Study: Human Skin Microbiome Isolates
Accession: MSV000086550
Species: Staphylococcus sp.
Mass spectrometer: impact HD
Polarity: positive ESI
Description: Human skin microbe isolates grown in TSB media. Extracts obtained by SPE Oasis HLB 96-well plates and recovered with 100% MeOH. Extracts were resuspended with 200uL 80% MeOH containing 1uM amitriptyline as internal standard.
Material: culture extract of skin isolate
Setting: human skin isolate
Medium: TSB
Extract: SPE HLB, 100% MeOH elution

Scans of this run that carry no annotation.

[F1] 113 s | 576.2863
217.066 = 100 | 189.069 = 48 | 316.139 = 34
261.131 = 21 | 218.068 = 14 | 185.147 = 11
171.057 = 11 | 86.069 = 9 | 213.144 = 7
188.053 = 7 | 148.039 = 7 | 317.143 = 6
205.080 = 6 | 129.080 = 6

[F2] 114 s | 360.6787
129.079 = 100 | 110.046 = 92 | 116.046 = 69
156.060 = 61 | 226.103 = 30 | 84.053 = 28
176.099 = 25 | 70.036 = 24 | 188.052 = 20
86.069 = 19 | 235.106 = 17 | 84.016 = 15
251.137 = 15 | 155.062 = 14

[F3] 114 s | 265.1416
120.057 = 100 | 146.075 = 34 | 72.052 = 24
91.027 = 16 | 103.030 = 12 | 166.069 = 7
192.085 = 7 | 175.067 = 7 | 84.053 = 7
116.045 = 7 | 121.059 = 7 | 130.043 = 7
107.024 = 6 | 70.036 = 6

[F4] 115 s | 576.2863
217.066 = 100 | 189.069 = 41 | 316.140 = 35
261.132 = 17 | 218.070 = 12 | 185.146 = 12
86.069 = 10 | 171.058 = 8 | 317.142 = 6
213.143 = 6 | 188.053 = 6 | 205.081 = 5
129.080 = 5 | 190.072 = 4

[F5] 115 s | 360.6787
129.079 = 100 | 110.047 = 68 | 116.047 = 60
156.059 = 59 | 70.036 = 36 | 84.053 = 25
86.069 = 24 | 226.101 = 22 | 176.098 = 21
188.053 = 19 | 235.104 = 17 | 251.135 = 14
155.061 = 14 | 84.017 = 13

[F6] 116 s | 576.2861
217.066 = 100 | 189.069 = 45 | 316.140 = 37
261.131 = 20 | 185.147 = 14 | 171.057 = 13
86.069 = 12 | 218.069 = 12 | 213.142 = 9
148.039 = 7 | 317.144 = 7 | 188.052 = 7
205.080 = 6 | 190.072 = 6

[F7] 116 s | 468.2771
181.079 = 100 | 468.276 = 65 | 209.076 = 60
147.091 = 46 | 129.080 = 40 | 136.054 = 30
130.064 = 29 | 70.036 = 19 | 127.063 = 17
155.062 = 16 | 260.184 = 16 | 171.057 = 13
86.069 = 13 | 193.080 = 11

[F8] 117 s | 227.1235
125.048 = 100 | 181.078 = 62 | 227.123 = 61
170.048 = 48 | 86.033 = 46 | 136.089 = 32
86.069 = 26 | 153.081 = 26 | 199.127 = 25
114.030 = 24 | 114.066 = 18 | 153.118 = 18
171.988 = 18 | 123.000 = 16

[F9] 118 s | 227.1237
125.047 = 100 | 227.123 = 62 | 181.078 = 52
86.033 = 52 | 170.049 = 41 | 114.067 = 38
136.090 = 36 | 153.082 = 31 | 70.036 = 31
199.127 = 29 | 86.070 = 29 | 114.030 = 28
153.118 = 22 | 68.021 = 21

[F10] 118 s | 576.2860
217.066 = 100 | 189.069 = 48 | 316.139 = 44
261.130 = 24 | 185.146 = 13 | 171.057 = 13
218.069 = 13 | 213.144 = 9 | 86.069 = 9
205.081 = 7 | 317.142 = 7 | 148.039 = 6
188.052 = 6 | 190.073 = 5

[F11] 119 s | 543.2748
373.163 = 100 | 226.103 = 73 | 258.095 = 45
259.079 = 37 | 198.105 = 30 | 276.107 = 27
356.137 = 26 | 115.062 = 25 | 70.036 = 22
187.054 = 22 | 374.166 = 20 | 143.097 = 20
189.068 = 20 | 155.062 = 20

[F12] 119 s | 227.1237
125.048 = 100 | 227.124 = 68 | 86.033 = 58
181.078 = 49 | 170.049 = 39 | 114.031 = 30
136.090 = 29 | 114.067 = 28 | 153.081 = 25
199.127 = 23 | 70.036 = 18 | 68.020 = 17
86.069 = 15 | 153.117 = 12

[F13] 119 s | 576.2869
217.066 = 100 | 189.070 = 50 | 316.139 = 38
261.132 = 25 | 185.147 = 19 | 218.069 = 12
171.058 = 11 | 213.143 = 11 | 86.068 = 8
188.053 = 7 | 317.142 = 7 | 129.079 = 6
148.040 = 6 | 205.079 = 5

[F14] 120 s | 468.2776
181.079 = 100 | 468.277 = 75 | 209.076 = 54
129.079 = 45 | 147.092 = 42 | 193.079 = 39
136.053 = 35 | 130.064 = 28 | 197.110 = 25
86.069 = 23 | 155.060 = 22 | 70.036 = 21
227.124 = 20 | 127.064 = 16

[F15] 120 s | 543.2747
373.164 = 100 | 226.103 = 90 | 258.095 = 47
259.081 = 36 | 198.105 = 36 | 143.096 = 32
276.106 = 28 | 115.062 = 24 | 356.138 = 24
374.168 = 21 | 129.079 = 21 | 244.116 = 21
70.036 = 20 | 86.069 = 19

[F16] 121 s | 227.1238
125.048 = 100 | 227.123 = 63 | 86.033 = 58
181.079 = 50 | 136.090 = 35 | 114.067 = 32
170.049 = 31 | 114.031 = 29 | 153.081 = 23
199.127 = 21 | 68.020 = 15 | 86.069 = 12
70.036 = 12 | 72.015 = 12

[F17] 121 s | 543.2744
373.164 = 100 | 226.103 = 71 | 258.095 = 38
259.080 = 34 | 356.137 = 27 | 276.107 = 26
374.166 = 24 | 115.062 = 24 | 187.054 = 22
86.069 = 22 | 198.107 = 22 | 143.096 = 21
70.036 = 19 | 244.114 = 16

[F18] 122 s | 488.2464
244.115 = 100 | 341.173 = 60 | 120.057 = 57
217.118 = 51 | 70.036 = 34 | 245.117 = 32
147.056 = 26 | 227.123 = 21 | 129.079 = 19
171.057 = 16 | 155.061 = 15 | 342.173 = 14
86.033 = 13 | 86.069 = 12

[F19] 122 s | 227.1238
125.048 = 100 | 227.123 = 74 | 86.033 = 72
181.079 = 44 | 136.090 = 39 | 170.050 = 35
114.067 = 35 | 114.030 = 34 | 199.127 = 25
153.082 = 25 | 68.020 = 18 | 153.118 = 15
72.015 = 14 | 70.036 = 12

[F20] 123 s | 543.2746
373.164 = 100 | 226.103 = 83 | 258.095 = 45
259.079 = 37 | 143.097 = 31 | 198.107 = 31
356.138 = 26 | 276.107 = 26 | 115.062 = 25
86.069 = 24 | 374.167 = 24 | 187.054 = 22
189.069 = 18 | 70.036 = 17

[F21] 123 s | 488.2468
244.115 = 100 | 341.173 = 65 | 120.057 = 53
217.117 = 48 | 245.116 = 37 | 147.055 = 35
70.036 = 31 | 129.079 = 25 | 155.061 = 18
171.057 = 16 | 342.177 = 15 | 227.124 = 15
227.088 = 15 | 86.069 = 14

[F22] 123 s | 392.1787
215.123 = 100 | 197.110 = 77 | 86.069 = 64
129.079 = 49 | 129.042 = 40 | 70.035 = 32
188.052 = 31 | 133.008 = 31 | 102.029 = 30
150.037 = 28 | 84.017 = 28 | 170.098 = 25
120.058 = 24 | 110.047 = 21

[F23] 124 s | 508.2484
110.047 = 100 | 227.099 = 50 | 508.247 = 40
391.202 = 31 | 419.197 = 18 | 209.087 = 12
86.069 = 9 | 171.057 = 8 | 155.062 = 8
392.205 = 8 | 228.101 = 8 | 129.080 = 7
189.069 = 7 | 156.058 = 6

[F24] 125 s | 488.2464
244.115 = 100 | 341.173 = 58 | 120.057 = 55
217.117 = 43 | 245.115 = 35 | 147.055 = 31
70.035 = 30 | 129.079 = 21 | 155.061 = 17
171.057 = 17 | 342.174 = 14 | 86.033 = 13
86.069 = 12 | 227.088 = 12

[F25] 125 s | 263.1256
120.057 = 100 | 146.075 = 65 | 116.046 = 22
192.083 = 18 | 103.029 = 17 | 110.046 = 14
70.036 = 9 | 91.027 = 8 | 107.025 = 7
147.078 = 6 | 130.042 = 6 | 118.041 = 5
121.061 = 5 | 84.053 = 5

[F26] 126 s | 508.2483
110.046 = 100 | 227.098 = 50 | 508.247 = 37
391.202 = 29 | 419.197 = 20 | 209.087 = 11
86.070 = 9 | 111.050 = 8 | 228.102 = 7
392.204 = 6 | 129.079 = 6 | 156.057 = 6
171.057 = 5 | 420.200 = 5

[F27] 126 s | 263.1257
120.057 = 100 | 146.075 = 62 | 116.046 = 22
192.084 = 21 | 103.029 = 16 | 70.036 = 13
110.046 = 9 | 84.053 = 4 | 91.028 = 4
118.040 = 4 | 129.079 = 4 | 121.060 = 4
147.078 = 4 | 107.024 = 4

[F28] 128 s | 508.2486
110.046 = 100 | 227.099 = 54 | 508.248 = 39
391.202 = 29 | 419.197 = 19 | 209.087 = 12
86.069 = 10 | 392.204 = 7 | 111.049 = 7
129.080 = 7 | 156.056 = 6 | 228.101 = 6
420.200 = 5 | 213.107 = 5

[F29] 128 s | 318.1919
159.093 = 100 | 114.067 = 20 | 72.052 = 14
86.069 = 5 | 160.096 = 5 | 87.028 = 4
130.042 = 3

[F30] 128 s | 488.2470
244.115 = 100 | 341.172 = 70 | 120.057 = 55
217.118 = 45 | 245.115 = 36 | 70.036 = 33
147.055 = 30 | 129.080 = 21 | 171.057 = 19
342.176 = 18 | 155.062 = 15 | 197.111 = 15
127.063 = 13 | 227.087 = 12
